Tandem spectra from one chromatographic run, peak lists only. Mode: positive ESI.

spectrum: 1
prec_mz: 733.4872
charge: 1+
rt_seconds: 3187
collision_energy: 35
mz: [277.141, 344.289, 376.161, 390.193, 439.273, 444.272, 461.261, 489.195, 503.254, 557.381, 573.834, 574.443, 602.349, 714.806, 715.507]
intensity: [3, 1, 2, 8, 2, 1, 8, 46, 5, 3, 2, 12, 100, 2, 15]

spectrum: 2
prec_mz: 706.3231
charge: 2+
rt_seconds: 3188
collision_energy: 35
mz: [399.075, 409.341, 427.232, 443.536, 444.288, 449.291, 459.350, 461.160, 522.358, 540.232, 541.387, 546.552, 547.312, 556.327, 557.287, 574.267, 575.276, 589.131, 591.299, 646.731, 662.056, 669.697, 675.689, 678.796, 685.091, 687.442, 688.410, 875.707]
intensity: [24, 11, 19, 23, 51, 13, 10, 13, 14, 40, 13, 11, 14, 16, 11, 79, 100, 11, 11, 18, 17, 11, 12, 9, 14, 62, 63, 9]

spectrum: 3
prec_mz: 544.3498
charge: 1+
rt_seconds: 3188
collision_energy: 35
mz: [186.997, 245.113, 255.147, 272.289, 296.120, 300.075, 368.217, 413.243, 431.228, 498.284, 526.276]
intensity: [3, 5, 2, 5, 3, 65, 1, 100, 2, 3, 15]

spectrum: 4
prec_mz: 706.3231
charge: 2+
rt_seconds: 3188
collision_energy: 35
mz: [208.108, 261.174, 389.887, 413.290, 476.103, 498.306, 541.644, 559.293, 573.213, 574.898, 576.342, 578.872, 587.898, 594.559, 601.318, 617.339, 642.131, 645.505, 661.875, 681.410, 688.546, 689.285, 698.432, 811.754, 889.208, 943.536, 967.620, 1034.173]
intensity: [17, 18, 15, 71, 15, 70, 19, 20, 17, 19, 57, 18, 17, 21, 31, 21, 42, 18, 17, 29, 45, 100, 16, 37, 17, 17, 17, 20]

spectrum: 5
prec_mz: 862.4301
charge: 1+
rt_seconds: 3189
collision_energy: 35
mz: [290.092, 318.003, 373.078, 414.146, 444.216, 449.276, 501.248, 545.289, 555.343, 572.367, 575.222, 582.315, 600.246, 602.440, 629.193, 632.239, 635.269, 638.345, 655.432, 686.343, 703.383, 706.313, 713.335, 731.300, 745.262, 816.325, 826.439, 844.452]
intensity: [1, 1, 2, 5, 2, 3, 3, 1, 3, 12, 3, 2, 52, 1, 2, 3, 5, 1, 2, 3, 13, 4, 5, 100, 2, 4, 2, 19]

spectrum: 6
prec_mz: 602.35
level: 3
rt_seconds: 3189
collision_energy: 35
mz: [277.008, 281.120, 326.221, 345.084, 376.180, 390.163, 411.154, 439.255, 444.253, 458.311, 461.269, 475.280, 489.177, 499.219, 503.313, 517.362, 531.404, 557.332, 574.309, 584.314]
intensity: [2, 1, 1, 1, 3, 5, 1, 8, 2, 3, 10, 2, 100, 2, 24, 4, 1, 19, 50, 6]

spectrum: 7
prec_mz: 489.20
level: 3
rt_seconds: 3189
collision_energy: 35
mz: [227.225, 263.092, 277.111, 326.189, 331.187, 345.329, 376.199, 390.167, 404.059, 444.312, 461.252]
intensity: [1, 1, 4, 8, 5, 2, 39, 46, 2, 7, 100]

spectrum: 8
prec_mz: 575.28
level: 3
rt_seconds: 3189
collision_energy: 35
mz: [240.362, 302.214, 504.041, 532.059]
intensity: [100, 23, 86, 73]

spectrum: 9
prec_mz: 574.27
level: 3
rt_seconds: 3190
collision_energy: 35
mz: [377.134, 528.433, 540.376]
intensity: [100, 78, 79]

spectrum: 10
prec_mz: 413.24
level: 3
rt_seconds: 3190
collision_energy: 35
mz: [272.057, 283.217, 284.319, 296.173, 300.083, 368.221, 385.318]
intensity: [1, 1, 5, 14, 100, 6, 1]

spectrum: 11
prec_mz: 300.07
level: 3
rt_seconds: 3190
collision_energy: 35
mz: [131.974, 140.960, 169.003, 170.946, 187.008, 227.221, 255.146, 272.122, 282.334, 283.223]
intensity: [2, 12, 3, 1, 100, 2, 50, 71, 2, 4]

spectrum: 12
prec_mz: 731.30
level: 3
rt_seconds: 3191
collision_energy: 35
mz: [258.206, 373.051, 414.223, 444.165, 446.467, 452.265, 474.157, 498.285, 500.085, 527.338, 545.391, 558.219, 575.297, 584.612, 600.299, 602.332, 614.282, 628.721, 629.445, 632.307, 638.277, 655.386, 660.319, 683.713, 686.245, 687.398, 703.303, 713.345]
intensity: [3, 3, 3, 5, 4, 3, 5, 3, 6, 5, 11, 5, 3, 2, 7, 59, 5, 3, 11, 25, 13, 19, 3, 3, 34, 15, 100, 42]

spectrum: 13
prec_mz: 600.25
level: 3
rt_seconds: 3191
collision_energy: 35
mz: [199.197, 260.960, 312.255, 356.223, 373.380, 386.266, 397.181, 412.196, 414.372, 427.805, 430.374, 441.298, 444.222, 455.751, 466.381, 471.420, 483.299, 484.141, 499.958, 501.246, 526.252, 554.512, 555.308, 556.335, 572.365, 582.475, 583.394]
intensity: [1, 2, 4, 3, 4, 1, 1, 1, 11, 1, 1, 3, 6, 3, 1, 67, 1, 2, 1, 23, 1, 3, 13, 20, 100, 11, 2]

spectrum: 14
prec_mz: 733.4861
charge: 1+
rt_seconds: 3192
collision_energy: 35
mz: [277.121, 344.203, 345.258, 376.072, 390.141, 439.169, 461.191, 489.211, 503.219, 557.302, 574.328, 602.298, 715.388]
intensity: [3, 2, 2, 2, 9, 2, 8, 50, 5, 3, 13, 100, 12]

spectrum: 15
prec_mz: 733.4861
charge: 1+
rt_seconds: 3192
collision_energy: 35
mz: [277.139, 326.317, 344.204, 345.178, 376.171, 390.175, 391.191, 439.319, 461.284, 462.319, 489.231, 490.288, 503.334, 504.237, 557.414, 574.368, 575.365, 602.322, 603.298, 715.387, 716.489]
intensity: [2, 1, 2, 1, 2, 8, 2, 1, 7, 1, 44, 9, 3, 1, 2, 12, 3, 100, 23, 14, 5]

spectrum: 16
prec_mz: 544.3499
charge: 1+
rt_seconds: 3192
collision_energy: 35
mz: [186.954, 245.060, 255.202, 272.155, 296.219, 300.089, 368.308, 413.154, 431.193, 498.237, 526.333]
intensity: [2, 7, 1, 7, 3, 66, 2, 100, 2, 4, 14]

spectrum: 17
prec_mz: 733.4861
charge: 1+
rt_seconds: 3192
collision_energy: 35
mz: [277.130, 278.136, 344.174, 345.277, 377.139, 390.420, 391.299, 392.268, 439.418, 458.223, 461.282, 462.258, 463.256, 489.166, 490.230, 491.212, 504.276, 505.325, 559.576, 574.150, 575.303, 576.351, 602.546, 603.567, 604.351, 604.956, 689.399, 717.428]
intensity: [3, 2, 2, 3, 2, 5, 4, 8, 2, 1, 3, 9, 6, 14, 27, 39, 5, 5, 2, 1, 5, 17, 11, 53, 100, 2, 3, 23]

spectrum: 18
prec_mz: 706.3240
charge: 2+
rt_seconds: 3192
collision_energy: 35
mz: [281.073, 308.163, 329.061, 389.300, 407.526, 429.095, 440.286, 449.804, 471.126, 487.256, 493.576, 497.451, 512.671, 546.328, 574.396, 592.327, 610.360, 632.161, 641.642, 662.608, 674.571, 678.645, 687.441, 688.617, 689.847, 775.362, 845.502, 915.286]
intensity: [15, 26, 10, 9, 10, 10, 35, 38, 14, 12, 12, 8, 8, 9, 9, 23, 18, 33, 12, 8, 9, 14, 100, 73, 14, 7, 22, 9]

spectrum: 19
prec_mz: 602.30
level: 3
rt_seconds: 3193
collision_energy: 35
mz: [277.042, 326.227, 345.217, 376.166, 390.073, 439.180, 444.187, 458.314, 461.210, 475.235, 489.270, 499.331, 503.243, 517.296, 531.471, 557.302, 574.397, 584.363]
intensity: [2, 2, 1, 3, 8, 6, 2, 3, 11, 2, 100, 3, 21, 4, 2, 22, 49, 6]

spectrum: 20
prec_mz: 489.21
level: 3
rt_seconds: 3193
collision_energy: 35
mz: [212.802, 227.077, 248.966, 277.025, 281.114, 326.215, 331.183, 344.990, 358.310, 376.193, 389.544, 390.220, 418.392, 444.261, 461.187]
intensity: [1, 1, 2, 6, 1, 5, 2, 2, 1, 48, 2, 42, 1, 5, 100]

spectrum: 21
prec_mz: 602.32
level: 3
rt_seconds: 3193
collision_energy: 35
mz: [277.179, 281.111, 326.143, 331.213, 376.148, 390.031, 394.207, 411.401, 418.251, 439.292, 444.176, 458.230, 461.197, 475.392, 489.188, 499.233, 503.249, 517.451, 531.356, 557.201, 574.381, 584.411]
intensity: [2, 1, 2, 1, 3, 5, 1, 2, 1, 7, 2, 2, 10, 3, 100, 1, 21, 2, 2, 18, 45, 5]

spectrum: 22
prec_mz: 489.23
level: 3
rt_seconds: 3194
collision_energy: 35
mz: [213.225, 248.963, 263.105, 276.636, 277.289, 281.256, 326.074, 331.168, 345.109, 376.207, 389.563, 390.221, 404.232, 418.308, 444.288, 461.212, 471.299]
intensity: [2, 2, 1, 1, 2, 1, 7, 2, 2, 49, 1, 45, 1, 1, 6, 100, 1]

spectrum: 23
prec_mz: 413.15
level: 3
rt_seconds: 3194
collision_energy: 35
mz: [272.272, 283.680, 284.283, 296.153, 300.059, 368.299, 385.199]
intensity: [2, 2, 6, 9, 100, 7, 2]

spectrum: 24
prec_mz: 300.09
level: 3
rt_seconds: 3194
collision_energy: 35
mz: [141.102, 169.036, 171.131, 187.015, 214.998, 255.233, 272.140, 282.316, 283.170]
intensity: [11, 5, 3, 100, 1, 59, 70, 4, 3]

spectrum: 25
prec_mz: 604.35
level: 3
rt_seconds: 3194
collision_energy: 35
mz: [278.346, 326.798, 346.211, 377.349, 378.309, 391.147, 392.247, 440.233, 441.339, 444.939, 462.382, 463.315, 476.326, 489.251, 490.252, 491.335, 503.180, 504.173, 505.261, 519.486, 557.497, 558.258, 559.372, 574.521, 575.404, 576.408, 585.412, 586.319]
intensity: [4, 3, 3, 6, 3, 7, 9, 12, 3, 3, 8, 7, 2, 33, 100, 89, 4, 22, 27, 7, 3, 20, 36, 7, 42, 71, 5, 4]

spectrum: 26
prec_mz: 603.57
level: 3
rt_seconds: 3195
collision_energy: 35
mz: [276.966, 282.176, 298.034, 326.074, 326.916, 376.003, 391.068, 440.187, 444.208, 445.189, 459.540, 460.989, 461.989, 462.644, 489.234, 490.228, 491.654, 502.972, 503.759, 504.397, 518.472, 558.415, 574.425, 575.454, 585.518]
intensity: [5, 2, 1, 1, 1, 2, 2, 3, 1, 1, 3, 2, 3, 5, 25, 100, 1, 6, 12, 36, 2, 20, 3, 47, 10]

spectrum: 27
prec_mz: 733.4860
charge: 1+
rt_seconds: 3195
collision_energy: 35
mz: [277.168, 344.253, 345.295, 376.256, 390.193, 439.282, 444.311, 461.358, 489.246, 503.325, 557.295, 574.446, 602.321, 687.430, 715.385]
intensity: [3, 2, 1, 2, 9, 1, 1, 7, 47, 5, 3, 12, 100, 1, 15]

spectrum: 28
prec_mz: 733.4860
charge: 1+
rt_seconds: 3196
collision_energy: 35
mz: [277.008, 344.189, 345.285, 376.228, 390.182, 391.278, 439.298, 461.218, 462.359, 489.212, 490.241, 503.258, 557.419, 574.341, 575.444, 602.327, 603.320, 715.404, 716.472]
intensity: [3, 2, 2, 2, 7, 1, 1, 6, 1, 43, 9, 4, 2, 11, 3, 100, 25, 13, 4]

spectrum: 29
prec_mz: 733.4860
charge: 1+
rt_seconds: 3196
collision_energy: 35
mz: [277.049, 278.197, 345.223, 346.259, 377.200, 390.126, 391.214, 392.209, 458.333, 461.293, 462.293, 463.351, 489.330, 490.243, 491.289, 503.295, 504.282, 505.254, 558.195, 559.329, 574.279, 575.294, 576.359, 602.475, 603.492, 604.439, 689.508, 717.461]
intensity: [2, 2, 2, 2, 2, 3, 7, 3, 1, 2, 6, 5, 12, 27, 36, 2, 2, 3, 2, 3, 2, 8, 15, 15, 55, 100, 2, 26]

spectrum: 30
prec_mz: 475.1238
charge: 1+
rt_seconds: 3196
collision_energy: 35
mz: [271.085]
intensity: [100]

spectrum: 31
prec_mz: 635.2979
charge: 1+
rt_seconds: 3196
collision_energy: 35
mz: [214.145, 263.107, 345.252, 356.269, 373.099, 449.185, 470.213, 503.427, 504.434, 603.222, 617.252, 618.320]
intensity: [6, 81, 10, 11, 100, 1, 5, 1, 1, 1, 2, 5]

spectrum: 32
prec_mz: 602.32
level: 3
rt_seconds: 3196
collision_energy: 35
mz: [277.119, 326.152, 376.250, 390.196, 411.355, 439.240, 444.207, 458.433, 461.177, 467.435, 475.306, 489.187, 499.246, 503.298, 517.380, 557.349, 574.276, 584.411]
intensity: [2, 3, 2, 5, 1, 6, 2, 2, 8, 1, 2, 100, 1, 22, 3, 17, 44, 5]

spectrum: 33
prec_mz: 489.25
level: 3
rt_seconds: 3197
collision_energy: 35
mz: [213.285, 249.253, 263.057, 277.145, 281.039, 308.529, 326.064, 331.209, 345.237, 376.157, 390.196, 404.471, 418.279, 444.260, 460.726, 461.346]
intensity: [2, 2, 1, 6, 3, 1, 8, 2, 2, 64, 49, 2, 1, 9, 4, 100]

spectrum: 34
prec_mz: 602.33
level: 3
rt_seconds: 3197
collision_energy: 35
mz: [277.053, 326.244, 345.401, 376.144, 390.234, 411.307, 439.200, 444.348, 461.323, 475.331, 489.211, 499.206, 503.192, 517.376, 557.354, 574.395, 584.276]
intensity: [2, 2, 1, 2, 5, 1, 7, 1, 9, 1, 100, 2, 23, 4, 19, 41, 4]

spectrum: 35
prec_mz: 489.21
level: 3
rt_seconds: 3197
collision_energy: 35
mz: [249.230, 263.174, 277.138, 326.111, 331.198, 345.233, 372.348, 376.150, 390.254, 404.292, 444.249, 461.326]
intensity: [1, 2, 4, 4, 4, 3, 2, 45, 43, 1, 6, 100]

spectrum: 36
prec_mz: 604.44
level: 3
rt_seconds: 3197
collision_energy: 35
mz: [278.181, 279.218, 332.065, 347.420, 376.149, 377.273, 390.118, 391.227, 392.098, 439.294, 440.384, 441.367, 446.363, 460.476, 461.967, 463.007, 477.254, 489.264, 490.221, 491.329, 504.178, 505.263, 558.151, 559.466, 574.820, 575.676, 576.499, 586.254]
intensity: [3, 2, 1, 2, 1, 2, 2, 8, 3, 2, 5, 7, 2, 2, 2, 9, 4, 14, 32, 100, 15, 16, 4, 21, 4, 7, 47, 7]

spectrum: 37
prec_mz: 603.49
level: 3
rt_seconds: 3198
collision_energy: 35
mz: [277.941, 281.368, 299.158, 327.307, 346.026, 376.109, 390.304, 440.407, 461.309, 462.245, 467.483, 476.391, 489.210, 490.260, 500.472, 503.489, 504.287, 513.995, 518.362, 558.337, 575.320, 585.084, 585.814]
intensity: [5, 2, 1, 3, 1, 3, 6, 3, 6, 7, 1, 3, 24, 100, 2, 7, 20, 2, 3, 21, 56, 5, 4]

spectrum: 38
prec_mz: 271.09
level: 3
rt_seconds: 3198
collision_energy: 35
mz: [132.856, 144.974, 149.000, 152.930, 159.130, 165.004, 173.011, 185.075, 187.107, 197.073, 200.902, 203.125, 215.164, 225.108, 227.134, 229.108, 243.055, 253.179]
intensity: [1, 11, 29, 51, 8, 2, 1, 1, 9, 3, 1, 3, 100, 13, 2, 6, 48, 30]

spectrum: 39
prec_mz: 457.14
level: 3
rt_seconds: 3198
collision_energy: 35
mz: [143.260, 295.217, 337.194, 361.092, 379.133, 404.605, 421.221, 429.518, 439.132]
intensity: [11, 19, 100, 62, 55, 38, 9, 11, 52]

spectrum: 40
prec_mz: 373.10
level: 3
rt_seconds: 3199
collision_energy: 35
mz: [159.099, 214.143, 244.177, 345.251, 355.558, 356.172]
intensity: [7, 16, 2, 55, 4, 100]

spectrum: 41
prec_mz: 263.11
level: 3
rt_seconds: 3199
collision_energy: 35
mz: [165.995, 217.205, 235.134, 245.149]
intensity: [100, 50, 2, 21]

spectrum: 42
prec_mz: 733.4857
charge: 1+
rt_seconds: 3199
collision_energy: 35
mz: [277.132, 344.115, 345.162, 376.143, 390.143, 391.164, 439.249, 461.256, 462.385, 489.220, 490.217, 503.188, 504.320, 557.320, 574.350, 575.469, 602.301, 603.338, 715.395, 716.469]
intensity: [2, 3, 1, 2, 7, 2, 1, 7, 1, 46, 11, 4, 1, 2, 12, 3, 100, 25, 15, 6]

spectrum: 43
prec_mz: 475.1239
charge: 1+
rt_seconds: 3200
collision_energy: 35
mz: [271.102]
intensity: [100]

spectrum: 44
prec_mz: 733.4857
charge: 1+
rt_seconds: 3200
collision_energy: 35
mz: [276.994, 278.081, 344.245, 345.234, 346.221, 377.430, 390.173, 391.209, 392.287, 441.416, 461.228, 462.287, 463.309, 489.299, 490.223, 491.210, 503.409, 504.272, 505.225, 558.409, 559.412, 575.341, 576.333, 602.256, 603.294, 604.309, 717.467]
intensity: [1, 1, 1, 2, 1, 1, 2, 3, 4, 1, 2, 5, 3, 9, 24, 31, 1, 3, 3, 1, 3, 3, 11, 9, 41, 100, 23]

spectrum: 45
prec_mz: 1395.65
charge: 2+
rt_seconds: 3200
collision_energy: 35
mz: [1828.246, 1851.094, 1866.024, 1881.262, 1883.815, 1892.320, 1902.639, 1928.099, 1931.475, 1938.962, 1946.930, 1947.860, 1948.575, 1952.108, 1960.860, 1963.116, 1964.319, 1967.676, 1975.075, 1987.087, 1989.122, 1989.839, 1991.656, 1993.211, 1995.854, 1996.998, 1999.167, 1999.845]
intensity: [4, 3, 6, 18, 4, 2, 2, 9, 5, 4, 4, 4, 10, 4, 9, 2, 4, 5, 6, 12, 14, 4, 2, 6, 14, 4, 2, 100]

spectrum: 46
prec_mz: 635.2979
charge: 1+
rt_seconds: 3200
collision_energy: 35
mz: [214.135, 263.165, 345.320, 356.213, 373.190, 453.135, 470.203, 617.158, 618.236]
intensity: [8, 76, 10, 10, 100, 2, 6, 4, 5]

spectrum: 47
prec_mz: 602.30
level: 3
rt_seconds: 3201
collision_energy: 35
mz: [277.008, 326.219, 345.229, 376.322, 390.219, 411.391, 439.274, 444.317, 458.351, 461.317, 475.261, 489.228, 499.200, 503.261, 517.323, 531.416, 557.265, 574.350, 584.521]
intensity: [2, 3, 1, 4, 5, 2, 7, 3, 2, 10, 3, 100, 2, 23, 3, 2, 21, 51, 5]

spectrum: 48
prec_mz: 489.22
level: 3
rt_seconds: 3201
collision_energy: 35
mz: [213.288, 249.120, 276.974, 326.082, 331.203, 345.174, 372.251, 376.233, 390.190, 403.996, 444.420, 461.241]
intensity: [1, 2, 4, 8, 2, 3, 2, 50, 37, 2, 8, 100]

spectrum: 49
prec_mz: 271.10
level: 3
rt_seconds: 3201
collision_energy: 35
mz: [131.147, 132.990, 145.035, 146.988, 148.980, 153.008, 159.007, 165.043, 171.091, 181.084, 184.770, 187.025, 197.141, 199.169, 201.172, 203.072, 215.154, 225.093, 227.085, 229.154, 243.054, 253.032]
intensity: [1, 1, 8, 2, 40, 48, 7, 2, 1, 2, 1, 6, 6, 2, 2, 4, 100, 11, 1, 6, 54, 33]

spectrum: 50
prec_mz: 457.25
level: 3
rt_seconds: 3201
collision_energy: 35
mz: [295.366, 337.335, 361.041, 379.170, 429.635, 439.183]
intensity: [37, 39, 28, 100, 14, 41]

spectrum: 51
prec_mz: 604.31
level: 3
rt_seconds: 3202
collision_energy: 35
mz: [277.129, 278.141, 327.112, 376.254, 377.202, 378.141, 391.165, 392.127, 439.559, 440.318, 441.353, 462.373, 463.232, 477.184, 489.495, 490.373, 491.322, 501.216, 503.165, 504.283, 505.311, 519.603, 557.506, 558.464, 559.450, 575.318, 576.447, 586.398]
intensity: [3, 2, 3, 3, 5, 2, 3, 3, 2, 6, 4, 5, 11, 2, 24, 85, 100, 4, 3, 17, 24, 3, 2, 11, 35, 36, 72, 5]

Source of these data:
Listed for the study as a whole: food metagenome, blank sample
Instrument: LTQ-FT (Thermo Fisher Scientific)
This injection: organism: food metagenome; food: Natto
Title: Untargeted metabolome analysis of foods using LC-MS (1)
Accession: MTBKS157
